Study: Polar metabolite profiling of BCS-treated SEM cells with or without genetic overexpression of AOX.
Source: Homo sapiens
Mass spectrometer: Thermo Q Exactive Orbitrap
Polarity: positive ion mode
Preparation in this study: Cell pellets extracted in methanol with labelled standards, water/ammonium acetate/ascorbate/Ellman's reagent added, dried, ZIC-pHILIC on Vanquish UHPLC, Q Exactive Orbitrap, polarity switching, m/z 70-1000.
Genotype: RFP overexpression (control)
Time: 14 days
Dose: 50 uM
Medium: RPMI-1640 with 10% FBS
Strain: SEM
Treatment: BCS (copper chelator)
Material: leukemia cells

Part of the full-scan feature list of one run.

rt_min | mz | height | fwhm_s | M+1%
13.69 | 988.700 | 6.5e4 | 22 | -
13.69 | 388.021 | 4.7e4 | 12 | -
13.69 | 194.044 | 4.2e4 | 11 | -
13.69 | 385.071 | 4.0e4 | 11 | -
13.72 | 100.087 | 2.1e5 | 50 | -
13.74 | 212.149 | 3.9e4 | 429 | -
13.74 | 779.875 | 3.8e4 | 17 | -
13.85 | 139.123 | 4.0e5 | 536 | -
13.85 | 714.636 | 1.2e5 | 20 | -
13.85 | 714.469 | 1.1e5 | 8 | -
13.87 | 779.784 | 1.3e5 | 9 | -
13.87 | 779.510 | 1.1e5 | 19 | -
13.87 | 715.054 | 7.3e4 | 19 | -
13.87 | 857.660 | 4.2e4 | 16 | -
13.90 | 779.328 | 5.6e4 | 36 | -
13.92 | 779.693 | 1.4e5 | 26 | -
13.92 | 714.804 | 1.1e5 | 19 | -
13.95 | 779.419 | 1.4e5 | 15 | -
13.95 | 109.101 | 4.1e4 | 452 | -
13.98 | 82.013 | 4.7e4 | 322 | -
14.00 | 70.065 | 1.6e5 | 9 | -
14.00 | 714.887 | 1.5e5 | 15 | -
14.00 | 710.500 | 4.7e4 | 20 | -
14.03 | 714.720 | 1.4e5 | 31 | -
14.03 | 185.135 | 7.3e4 | 22 | -
14.03 | 857.460 | 5.3e4 | 23 | -
14.03 | 136.105 | 4.3e4 | 246 | -
14.03 | 186.196 | 3.8e4 | 421 | -
14.05 | 779.601 | 1.1e5 | 20 | -
14.05 | 175.180 | 1.0e5 | 22 | -
14.05 | 175.090 | 6.7e4 | 468 | -
14.05 | 198.148 | 5.8e4 | 156 | -
14.05 | 175.056 | 5.7e4 | 26 | -
14.05 | 617.816 | 5.0e4 | 17 | -
14.08 | 158.092 | 3.0e5 | 23 | -
14.08 | 130.097 | 2.4e5 | 22 | -
14.08 | 70.065 | 2.0e5 | 14 | -
14.08 | 219.082 | 1.5e5 | 18 | -
14.08 | 116.070 | 1.5e5 | 25 | -
14.08 | 175.125 | 1.2e5 | 26 | -
14.08 | 175.131 | 7.4e4 | 15 | -
14.08 | 157.108 | 6.0e4 | 17 | -
14.08 | 249.169 | 4.3e4 | 102 | -
14.10 | 218.186 | 3.1e5 | 32 | -
14.10 | 185.118 | 1.4e5 | 14 | -
14.10 | 714.553 | 1.1e5 | 37 | -
14.10 | 179.090 | 6.5e4 | 20 | -
14.10 | 213.074 | 4.5e4 | 20 | -
14.10 | 210.196 | 4.0e4 | 182 | -
14.10 | 386.204 | 4.0e4 | 9 | -
14.13 | 176.116 | 5.2e5 | 22 | 7
14.13 | 197.100 | 4.9e5 | 20 | 7
14.13 | 175.112 | 3.0e5 | 22 | -
14.13 | 184.130 | 2.5e5 | 18 | -
14.13 | 207.109 | 2.0e5 | 18 | -
14.13 | 167.103 | 1.1e5 | 20 | -
14.13 | 75.075 | 8.6e4 | 22 | -
14.13 | 229.090 | 8.0e4 | 17 | -
14.13 | 187.131 | 7.0e4 | 18 | -
14.13 | 253.096 | 5.7e4 | 22 | -
14.13 | 97.076 | 5.1e4 | 450 | -
14.13 | 371.210 | 5.1e4 | 11 | -
14.13 | 159.112 | 4.2e4 | 427 | -
14.13 | 175.104 | 3.8e4 | 15 | -
14.15 | 138.105 | 1.0e5 | 20 | -
14.15 | 621.438 | 6.1e4 | 45 | -
14.15 | 238.114 | 5.6e4 | 22 | -
14.15 | 122.084 | 4.9e4 | 18 | -
14.15 | 197.117 | 4.5e4 | 386 | -
14.15 | 381.218 | 4.1e4 | 8 | -
14.18 | 175.129 | 8.4e4 | 20 | -
14.18 | 175.058 | 5.8e4 | 23 | -
14.18 | 254.092 | 4.7e4 | 18 | -
14.18 | 252.188 | 4.2e4 | 300 | -
14.18 | 219.189 | 3.8e4 | 39 | -
14.21 | 175.106 | 5.3e4 | 20 | -
14.26 | 779.784 | 3.8e4 | 14 | -
14.28 | 148.060 | 4.0e4 | 109 | -
14.34 | 428.034 | 5.1e4 | 20 | -
14.34 | 714.468 | 4.0e4 | 12 | -
14.44 | 111.091 | 3.2e5 | 606 | -
14.44 | 72.081 | 1.8e5 | 304 | -
14.46 | 710.500 | 3.9e4 | 16 | -
14.49 | 828.585 | 3.9e4 | 6 | -
14.52 | 139.018 | 1.5e5 | 218 | -
14.60 | 189.134 | 1.0e5 | 20 | -
14.62 | 521.062 | 4.3e4 | 14 | -
14.65 | 125.107 | 5.6e4 | 330 | -
14.78 | 621.312 | 3.9e4 | 27 | -
14.88 | 431.382 | 4.4e4 | 111 | -
14.91 | 710.500 | 3.9e4 | 23 | -
14.96 | 193.001 | 5.3e4 | 433 | -
15.01 | 157.086 | 3.9e4 | 423 | -
15.14 | 296.044 | 5.7e4 | 111 | -
15.14 | 262.887 | 4.9e4 | 20 | -
15.14 | 173.117 | 3.9e4 | 385 | -
15.17 | 257.932 | 1.1e5 | 19 | -
15.17 | 464.371 | 4.2e4 | 114 | -
15.27 | 456.936 | 4.2e4 | 19 | -
15.40 | 87.104 | 4.0e4 | 145 | -
15.56 | 155.106 | 8.5e4 | 510 | -
15.56 | 168.138 | 4.0e4 | 440 | -
15.66 | 308.278 | 3.9e4 | 294 | -
15.74 | 276.195 | 4.1e4 | 426 | -
15.89 | 89.107 | 1.5e5 | 271 | -
16.00 | 125.038 | 4.1e4 | 119 | -
16.21 | 462.145 | 5.7e4 | 196 | -
16.28 | 180.044 | 8.2e4 | 313 | -
16.44 | 274.993 | 5.4e4 | 144 | -
16.47 | 176.103 | 9.8e4 | 30 | -
16.49 | 158.165 | 1.9e5 | 119 | -
16.49 | 141.051 | 4.0e4 | 287 | -
16.57 | 172.169 | 3.9e4 | 426 | -
16.60 | 146.092 | 3.8e4 | 45 | -
16.62 | 257.967 | 4.1e4 | 89 | -
16.73 | 233.967 | 5.2e4 | 134 | -
16.78 | 311.944 | 5.6e4 | 139 | -
16.81 | 197.016 | 8.5e4 | 122 | -
16.81 | 367.092 | 4.6e4 | 80 | -
16.83 | 256.983 | 3.9e4 | 176 | -
16.86 | 375.935 | 6.3e4 | 138 | -
17.04 | 164.103 | 3.5e5 | 53 | -
17.12 | 452.879 | 4.9e4 | 122 | -
17.14 | 351.935 | 8.7e4 | 144 | -
17.17 | 378.898 | 4.2e4 | 123 | -
17.20 | 177.148 | 4.5e4 | 390 | -
17.20 | 221.016 | 4.3e4 | 164 | -
17.33 | 297.959 | 6.8e4 | 94 | -
17.35 | 374.901 | 1.4e5 | 83 | 20
17.35 | 161.050 | 7.1e4 | 108 | -
17.35 | 169.122 | 5.8e4 | 471 | -
17.41 | 143.039 | 1.5e5 | 109 | -
17.41 | 198.000 | 6.8e4 | 117 | -
17.41 | 438.839 | 4.5e4 | 58 | -
17.41 | 710.214 | 4.1e4 | 25 | -
17.46 | 119.039 | 4.0e4 | 106 | -
17.59 | 296.924 | 8.6e4 | 48 | -
17.59 | 273.959 | 5.1e4 | 84 | -
17.59 | 133.101 | 4.2e4 | 474 | -
17.61 | 203.955 | 3.9e4 | 77 | -
17.64 | 362.896 | 4.9e4 | 9 | -
17.67 | 218.948 | 5.4e4 | 20 | -
17.67 | 143.106 | 4.8e4 | 394 | -
17.69 | 152.128 | 6.3e4 | 455 | -
17.69 | 160.180 | 6.1e4 | 154 | -
17.69 | 414.847 | 5.1e4 | 6 | -
17.72 | 129.138 | 9.0e4 | 219 | -
17.72 | 304.247 | 7.7e4 | 423 | -
17.74 | 185.153 | 3.8e4 | 408 | -
17.79 | 151.075 | 4.5e4 | 28 | -
17.82 | 180.963 | 2.0e5 | 46 | -
17.82 | 121.086 | 7.4e4 | 357 | -
17.84 | 199.169 | 1.7e5 | 536 | -
17.84 | 253.179 | 8.7e4 | 20 | -
17.87 | 233.174 | 1.3e5 | 43 | -
17.87 | 374.855 | 8.0e4 | 7 | -
17.89 | 286.927 | 1.8e5 | 10 | -
17.89 | 301.139 | 1.8e5 | 28 | -
17.89 | 186.944 | 1.1e5 | 52 | -
17.92 | 697.314 | 2.1e5 | 23 | -
17.92 | 398.838 | 1.9e5 | 25 | -
17.94 | 169.949 | 3.9e5 | 28 | -
17.94 | 292.875 | 3.2e5 | 21 | -
17.94 | 340.863 | 3.0e5 | 25 | -
17.94 | 128.964 | 3.0e5 | 25 | -
17.94 | 213.145 | 2.7e5 | 26 | -
17.94 | 781.295 | 2.2e5 | 18 | -
17.94 | 969.770 | 1.6e5 | 22 | -
17.94 | 317.914 | 1.6e5 | 26 | -
17.94 | 209.941 | 1.4e5 | 15 | -
17.94 | 885.788 | 1.2e5 | 15 | -
17.94 | 236.933 | 1.0e5 | 9 | -
17.97 | 793.758 | 4.6e5 | 19 | -
17.97 | 937.771 | 4.4e5 | 21 | -
17.97 | 615.807 | 3.9e5 | 23 | -
17.97 | 961.720 | 3.7e5 | 15 | -
17.97 | 487.866 | 3.7e5 | 22 | -
17.97 | 426.866 | 3.6e5 | 25 | -
17.97 | 655.326 | 2.3e5 | 21 | -
17.97 | 940.245 | 2.0e5 | 19 | -
17.97 | 115.123 | 1.7e5 | 77 | -
17.97 | 82.026 | 1.4e5 | 21 | -
17.97 | 77.642 | 1.3e5 | 6 | -
17.99 | 316.919 | 4.5e5 | 23 | -
17.99 | 398.882 | 4.2e5 | 22 | -
17.99 | 815.741 | 3.7e5 | 22 | -
17.99 | 302.904 | 3.3e5 | 13 | -
17.99 | 823.789 | 3.3e5 | 21 | -
17.99 | 356.911 | 3.1e5 | 13 | -
17.99 | 972.712 | 3.0e5 | 23 | -
17.99 | 805.753 | 2.9e5 | 16 | -
17.99 | 992.721 | 2.9e5 | 9 | -
17.99 | 739.307 | 2.6e5 | 18 | -
17.99 | 635.817 | 2.2e5 | 10 | -
17.99 | 659.271 | 2.1e5 | 12 | -
17.99 | 528.852 | 2.1e5 | 22 | -
17.99 | 102.974 | 2.0e5 | 21 | -
17.99 | 234.821 | 2.0e5 | 22 | -
17.99 | 298.921 | 1.8e5 | 26 | -
17.99 | 372.906 | 1.8e5 | 22 | -
17.99 | 104.008 | 1.6e5 | 25 | -
17.99 | 86.973 | 1.5e5 | 12 | -
17.99 | 626.284 | 1.5e5 | 15 | -
17.99 | 634.842 | 1.4e5 | 23 | -
17.99 | 442.898 | 1.4e5 | 25 | -
17.99 | 253.931 | 1.3e5 | 10 | -
17.99 | 77.640 | 1.3e5 | 25 | -
17.99 | 484.842 | 1.1e5 | 12 | -
17.99 | 100.752 | 1.1e5 | 13 | -
17.99 | 500.878 | 1.1e5 | 10 | -
17.99 | 82.089 | 8.7e4 | 12 | -
18.01 | 970.739 | 6.0e5 | 10 | -
18.01 | 740.778 | 6.0e5 | 18 | -
18.01 | 897.750 | 5.8e5 | 19 | -
18.01 | 319.902 | 5.6e5 | 23 | -
18.01 | 699.788 | 4.9e5 | 22 | -
18.01 | 835.751 | 4.3e5 | 12 | -
18.01 | 413.264 | 3.4e5 | 26 | -
18.01 | 979.758 | 3.3e5 | 16 | -
18.01 | 700.760 | 3.2e5 | 18 | -
18.01 | 817.714 | 2.9e5 | 10 | -
18.01 | 549.868 | 2.8e5 | 16 | 51
18.01 | 770.303 | 2.8e5 | 22 | 74
18.01 | 941.709 | 2.8e5 | 19 | -
18.01 | 510.849 | 2.5e5 | 13 | -
18.01 | 983.703 | 2.5e5 | 12 | -
18.01 | 876.267 | 2.4e5 | 15 | -
18.01 | 951.732 | 2.3e5 | 10 | -
18.01 | 462.876 | 2.2e5 | 19 | -
18.01 | 606.291 | 2.1e5 | 21 | 88
18.01 | 730.288 | 2.0e5 | 19 | 66
18.01 | 447.345 | 2.0e5 | 40 | -
18.01 | 438.877 | 2.0e5 | 19 | -
18.01 | 542.320 | 1.9e5 | 21 | -
18.01 | 728.316 | 1.8e5 | 19 | 58
18.01 | 753.736 | 1.7e5 | 21 | -
18.01 | 857.728 | 1.6e5 | 15 | -
18.01 | 478.870 | 1.5e5 | 12 | -
18.01 | 971.241 | 1.5e5 | 13 | -
18.01 | 210.942 | 1.5e5 | 21 | -
18.01 | 562.325 | 1.4e5 | 15 | -
18.01 | 856.257 | 1.3e5 | 16 | -
18.01 | 960.748 | 1.3e5 | 18 | -
18.01 | 84.969 | 1.1e5 | 6 | -
18.04 | 157.083 | 5.9e5 | 25 | -
18.04 | 855.756 | 5.9e5 | 21 | -
18.04 | 358.916 | 5.5e5 | 26 | -
18.04 | 888.734 | 5.3e5 | 15 | 51
18.04 | 84.963 | 3.8e5 | 15 | -
18.04 | 837.715 | 3.6e5 | 12 | -
18.04 | 173.078 | 3.6e5 | 18 | -
18.04 | 877.738 | 3.3e5 | 16 | -
18.04 | 170.950 | 3.3e5 | 29 | -
18.04 | 435.853 | 3.1e5 | 15 | -
18.04 | 250.948 | 3.1e5 | 16 | -
18.04 | 919.733 | 2.9e5 | 23 | -
18.04 | 212.032 | 2.4e5 | 21 | -
18.04 | 332.914 | 2.3e5 | 19 | -
18.04 | 918.261 | 2.3e5 | 21 | 58
18.04 | 248.930 | 2.3e5 | 23 | -
18.04 | 169.979 | 2.2e5 | 25 | -
18.04 | 844.714 | 2.2e5 | 19 | -
18.04 | 822.735 | 2.1e5 | 22 | -
18.04 | 441.295 | 2.1e5 | 22 | -
18.04 | 80.085 | 1.6e5 | 10 | -
18.04 | 887.759 | 1.5e5 | 13 | -
18.04 | 332.867 | 1.3e5 | 25 | -
18.04 | 378.877 | 1.3e5 | 31 | -
18.04 | 70.315 | 1.2e5 | 23 | -
18.04 | 91.420 | 1.2e5 | 15 | -
18.06 | 601.845 | 5.7e5 | 18 | -
18.06 | 526.830 | 5.5e5 | 16 | -
18.06 | 824.759 | 4.8e5 | 18 | -
18.06 | 908.740 | 4.2e5 | 15 | -
18.06 | 994.695 | 3.3e5 | 21 | -
18.06 | 689.766 | 3.2e5 | 18 | -
18.06 | 666.318 | 3.2e5 | 13 | 54
18.06 | 73.196 | 2.9e5 | 21 | -
18.06 | 792.287 | 2.8e5 | 13 | 55
18.06 | 814.270 | 2.8e5 | 12 | -
18.06 | 846.736 | 2.6e5 | 19 | -
18.06 | 899.722 | 2.5e5 | 23 | -
18.06 | 635.316 | 2.5e5 | 23 | -
18.06 | 128.936 | 2.3e5 | 26 | -
18.06 | 712.251 | 2.3e5 | 16 | -
18.06 | 466.885 | 2.2e5 | 18 | -
18.06 | 921.705 | 2.2e5 | 25 | -
18.06 | 795.731 | 2.2e5 | 15 | -
18.06 | 171.099 | 2.1e5 | 26 | -
18.06 | 834.280 | 2.1e5 | 23 | -
18.06 | 408.867 | 2.1e5 | 21 | -
18.06 | 615.305 | 2.0e5 | 18 | -
18.06 | 466.853 | 1.9e5 | 23 | -
18.06 | 943.680 | 1.8e5 | 18 | -
18.06 | 949.258 | 1.8e5 | 10 | 95
18.06 | 266.943 | 1.8e5 | 22 | -
18.06 | 75.200 | 1.7e5 | 21 | -
18.06 | 72.757 | 1.7e5 | 21 | -
18.06 | 657.299 | 1.7e5 | 13 | -
18.06 | 104.992 | 1.5e5 | 10 | -
18.06 | 982.232 | 1.5e5 | 15 | -
18.06 | 106.971 | 1.4e5 | 22 | -
18.06 | 89.416 | 1.4e5 | 10 | -
18.06 | 75.199 | 1.3e5 | 22 | -
18.06 | 75.099 | 1.2e5 | 22 | -
18.06 | 77.641 | 1.1e5 | 23 | -
18.06 | 72.757 | 1.1e5 | 22 | -
18.06 | 82.527 | 1.1e5 | 16 | -
18.06 | 103.194 | 9.0e4 | 18 | -
18.09 | 274.894 | 6.1e5 | 26 | -
18.09 | 593.803 | 4.4e5 | 21 | -
18.09 | 674.830 | 4.2e5 | 19 | -
18.09 | 981.732 | 4.1e5 | 15 | -
18.09 | 128.944 | 3.9e5 | 21 | -
18.09 | 778.820 | 3.7e5 | 19 | -
18.09 | 477.844 | 3.7e5 | 9 | -
18.09 | 422.883 | 3.2e5 | 22 | -
18.09 | 773.748 | 3.1e5 | 13 | -
18.09 | 708.305 | 2.8e5 | 16 | -
18.09 | 70.753 | 2.6e5 | 18 | -
18.09 | 488.867 | 2.5e5 | 23 | -
18.09 | 688.296 | 2.4e5 | 13 | -
18.09 | 719.297 | 2.3e5 | 21 | 60
18.09 | 766.733 | 2.1e5 | 19 | -
18.09 | 845.265 | 2.0e5 | 21 | 67
18.09 | 616.809 | 2.0e5 | 23 | -
18.09 | 700.790 | 2.0e5 | 23 | -
18.09 | 890.699 | 1.9e5 | 18 | -
18.09 | 898.250 | 1.8e5 | 13 | -
18.09 | 497.854 | 1.8e5 | 22 | -
18.09 | 413.858 | 1.8e5 | 13 | -
18.09 | 699.287 | 1.8e5 | 10 | -
18.09 | 613.333 | 1.7e5 | 9 | -
18.09 | 215.125 | 1.7e5 | 32 | -
18.09 | 275.029 | 1.5e5 | 23 | -
18.09 | 952.700 | 1.5e5 | 12 | -
18.09 | 425.285 | 1.3e5 | 32 | -
18.09 | 593.328 | 1.2e5 | 25 | -
18.11 | 539.846 | 5.4e5 | 19 | -
18.11 | 274.925 | 5.3e5 | 28 | -
18.11 | 320.903 | 3.3e5 | 21 | -
18.11 | 750.294 | 2.7e5 | 16 | -
18.11 | 677.304 | 2.7e5 | 19 | -
18.11 | 234.901 | 2.7e5 | 28 | -
18.11 | 991.753 | 2.7e5 | 23 | -
18.11 | 929.253 | 2.4e5 | 13 | 112
18.11 | 717.826 | 2.3e5 | 19 | -
18.11 | 699.762 | 2.3e5 | 19 | -
18.11 | 930.723 | 2.3e5 | 25 | -
18.11 | 812.298 | 2.3e5 | 9 | -
18.11 | 842.791 | 2.2e5 | 15 | -
18.11 | 553.311 | 2.1e5 | 19 | -
18.11 | 866.714 | 2.1e5 | 22 | -
18.11 | 261.130 | 2.0e5 | 25 | -
18.11 | 907.269 | 2.0e5 | 19 | 175
18.11 | 960.248 | 2.0e5 | 15 | -
18.11 | 559.852 | 1.9e5 | 12 | -
18.11 | 868.720 | 1.9e5 | 18 | -
18.11 | 149.059 | 1.9e5 | 7 | -
18.11 | 686.323 | 1.8e5 | 18 | 66
18.11 | 273.167 | 1.8e5 | 28 | -
18.11 | 887.259 | 1.8e5 | 25 | -
18.11 | 120.055 | 1.2e5 | 117 | -
18.11 | 142.966 | 1.2e5 | 34 | -
18.11 | 209.972 | 1.1e5 | 25 | -
18.11 | 308.884 | 1.1e5 | 27 | -
18.11 | 168.887 | 8.6e4 | 16 | -
18.11 | 226.936 | 8.4e4 | 25 | -
18.14 | 234.929 | 5.9e5 | 28 | -
18.14 | 751.764 | 5.6e5 | 19 | -
18.14 | 895.777 | 4.6e5 | 18 | -
18.14 | 509.848 | 4.2e5 | 25 | -
18.14 | 762.756 | 4.0e5 | 19 | -
18.14 | 758.810 | 3.6e5 | 16 | -
18.14 | 784.729 | 3.2e5 | 21 | -
18.14 | 274.889 | 2.4e5 | 9 | -
18.14 | 128.969 | 2.4e5 | 25 | -
18.14 | 865.277 | 1.9e5 | 22 | -
18.14 | 926.779 | 1.6e5 | 21 | -
18.14 | 484.894 | 1.6e5 | 41 | -
18.14 | 644.335 | 1.6e5 | 18 | -
18.14 | 414.267 | 1.3e5 | 10 | -
18.14 | 192.138 | 1.2e5 | 13 | -
18.14 | 85.219 | 9.7e4 | 25 | -
18.16 | 128.961 | 5.9e5 | 22 | -
18.16 | 234.927 | 4.7e5 | 29 | -
18.16 | 465.884 | 3.9e5 | 22 | -
18.16 | 274.922 | 3.7e5 | 29 | -
18.16 | 761.285 | 2.7e5 | 12 | -
18.16 | 239.088 | 2.5e5 | 21 | -
18.16 | 168.938 | 2.1e5 | 10 | -
18.16 | 604.319 | 2.1e5 | 13 | -
18.16 | 823.288 | 1.9e5 | 25 | -
18.16 | 150.026 | 1.9e5 | 111 | -
18.16 | 331.207 | 1.6e5 | 19 | -
18.16 | 784.771 | 1.5e5 | 9 | -
18.16 | 83.060 | 1.1e5 | 12 | -
18.16 | 149.117 | 1.1e5 | 113 | -
18.16 | 304.247 | 1.0e5 | 114 | -
18.16 | 371.313 | 9.3e4 | 114 | -
